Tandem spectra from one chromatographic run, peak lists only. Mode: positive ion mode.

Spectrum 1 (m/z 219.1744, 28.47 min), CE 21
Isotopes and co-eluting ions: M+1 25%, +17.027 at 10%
102.9125:6 190.1271:8 203.0852:47 219.1743:100

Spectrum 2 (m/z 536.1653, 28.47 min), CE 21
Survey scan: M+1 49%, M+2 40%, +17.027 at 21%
281.0518:77 294.0685:39 299.0616:98 320.7600:41 411.6742:42 536.1636:100

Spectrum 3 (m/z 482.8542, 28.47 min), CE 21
53.7578:22 61.2952:21 65.2337:22 164.7517:25 203.0850:100 239.3126:22 279.3564:21 281.6151:23 315.8936:21 417.8727:24

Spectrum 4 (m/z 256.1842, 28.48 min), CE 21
88.0756:2 130.1250:2 194.0090:11 197.8018:1 256.1840:100

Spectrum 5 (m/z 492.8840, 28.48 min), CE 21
86.8902:5 99.9383:5 102.1277:100 124.8409:7 158.1078:6 158.9639:13 169.8838:6 216.1880:7 356.9081:7 492.8827:12

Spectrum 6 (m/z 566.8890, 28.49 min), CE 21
202.0657:100 268.1350:68 268.2190:67 345.2856:77 354.9841:69 458.3944:81

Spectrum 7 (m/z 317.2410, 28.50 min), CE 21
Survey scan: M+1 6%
67.9596:22 67.9620:24 94.9805:26 102.0613:24 102.1279:100 205.0269:22 231.9162:23

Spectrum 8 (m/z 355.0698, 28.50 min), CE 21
63.2541:9 69.6680:13 73.0468:18 73.1277:9 81.1891:9 84.6046:10 105.1600:8 125.3473:9 127.5495:9 137.3542:11 203.0856:62 355.0706:100

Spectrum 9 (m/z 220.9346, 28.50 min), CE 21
55.9538:18 66.0347:19 90.9768:72 93.9485:17 203.0851:100 205.1589:18 220.9347:21

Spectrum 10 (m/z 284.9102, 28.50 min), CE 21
51.9107:52 80.9480:100 89.8954:48 94.1045:44 128.0145:42 131.0897:42 148.9167:43 232.1136:44 269.3192:41

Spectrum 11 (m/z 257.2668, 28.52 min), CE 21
92.8728:7 110.9179:6 241.8508:6 257.2669:100

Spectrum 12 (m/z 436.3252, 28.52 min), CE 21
60.0283:14 115.8889:16 125.9288:16 131.0644:15 131.1473:14 147.9252:16 200.8545:15 202.0779:100 348.2202:15 371.4060:16

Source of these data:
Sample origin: Homo sapiens; human cytomegalovirus
MS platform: Thermo Orbitrap Exploris 240
Preparation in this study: Cells scraped in cold 50% methanol, two chloroform extractions, dried under nitrogen, resuspended in chloroform:methanol:isopropanol 1:1:1. Reversed-phase Kinetex C18 LC, Orbitrap Exploris 240, positive mode.
Strain: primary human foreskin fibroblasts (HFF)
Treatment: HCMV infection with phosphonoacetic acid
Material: cultured primary fibroblast cells
Time: 72 hours post infection
Method: positive mode, reversed phase C18
Dose: 100 ug/mL
Project: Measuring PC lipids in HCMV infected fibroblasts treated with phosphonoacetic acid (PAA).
